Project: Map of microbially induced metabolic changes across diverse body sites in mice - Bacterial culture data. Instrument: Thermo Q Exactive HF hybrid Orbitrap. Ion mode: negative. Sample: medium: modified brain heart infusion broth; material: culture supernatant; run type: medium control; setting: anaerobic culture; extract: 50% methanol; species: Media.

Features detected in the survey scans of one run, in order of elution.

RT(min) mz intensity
4.66 165.990 2.2e4
4.66 297.151 1.6e4
4.66 175.024 1.6e4
4.66 414.142 1.6e4
4.66 112.953 1.3e4
4.66 264.009 1.2e4
4.66 313.879 1.2e4
4.66 155.865 1.2e4
4.67 292.869 7.1e4
4.67 245.059 5.5e4
4.67 388.186 3.9e4
4.67 285.144 2.8e4
4.67 252.086 2.6e4
4.67 396.012 2.2e4
4.67 343.124 2.1e4
4.67 182.093 2.0e4
4.67 277.139 1.9e4
4.67 215.103 1.7e4
4.67 300.790 1.6e4
4.67 435.153 1.5e4
4.67 517.228 1.4e4
4.67 185.092 1.1e4
4.67 243.954 1.1e4
4.68 282.977 9.6e4
4.68 360.176 6.6e4
4.68 242.012 5.6e4
4.68 321.172 3.4e4
4.68 269.939 3.3e4
4.68 600.268 2.8e4
4.68 501.200 2.5e4
4.68 355.994 2.4e4
4.68 227.039 2.2e4
4.68 153.868 2.1e4
4.68 266.983 2.0e4
4.68 374.101 1.9e4
4.68 161.913 1.4e4
4.68 128.416 1.2e4
4.69 130.041 5.2e4
4.69 121.029 4.9e4
4.69 246.058 4.8e4
4.69 129.041 4.1e4
4.69 600.307 3.4e4
4.69 294.129 2.7e4
4.69 188.941 2.1e4
4.69 368.030 1.8e4
4.69 229.958 1.5e4
4.69 127.685 1.4e4
4.69 419.155 1.3e4
4.69 214.054 1.3e4
4.69 245.061 1.3e4
4.69 320.996 1.1e4
4.70 232.934 3.6e4
4.70 61.979 3.2e4
4.70 225.965 3.0e4
4.70 334.100 2.7e4
4.70 382.046 2.0e4
4.70 328.983 1.5e4
4.70 59.996 1.3e4
4.70 128.386 1.3e4
4.71 263.079 1.0e5
4.71 355.014 8.4e4
4.71 228.959 7.2e4
4.71 477.194 5.7e4
4.71 512.208 5.1e4
4.71 191.030 4.8e4
4.71 85.999 4.5e4
4.71 228.986 4.3e4
4.71 189.040 4.1e4
4.71 246.933 3.2e4
4.71 554.129 2.2e4
4.71 529.150 2.1e4
4.71 124.954 2.0e4
4.71 214.015 1.9e4
4.71 322.024 1.7e4
4.71 139.006 1.7e4
4.71 459.244 1.6e4
4.71 127.655 1.5e4
4.71 339.999 1.4e4
4.71 283.978 1.3e4
4.71 373.032 1.2e4
4.71 283.981 1.1e4
4.71 249.084 1.1e4
4.71 414.035 1.1e4
4.72 317.116 6.3e4
4.72 295.090 5.8e4
4.72 539.106 5.0e4
4.72 178.017 4.2e4
4.72 229.936 3.9e4
4.72 373.991 3.5e4
4.72 394.100 3.5e4
4.72 201.039 3.4e4
4.72 456.069 2.8e4
4.72 357.142 2.4e4
4.72 285.061 2.2e4
4.72 174.040 2.1e4
4.72 456.209 2.0e4
4.72 82.954 1.6e4
4.72 139.003 1.4e4
4.72 272.957 1.2e4
4.73 213.123 9.3e4
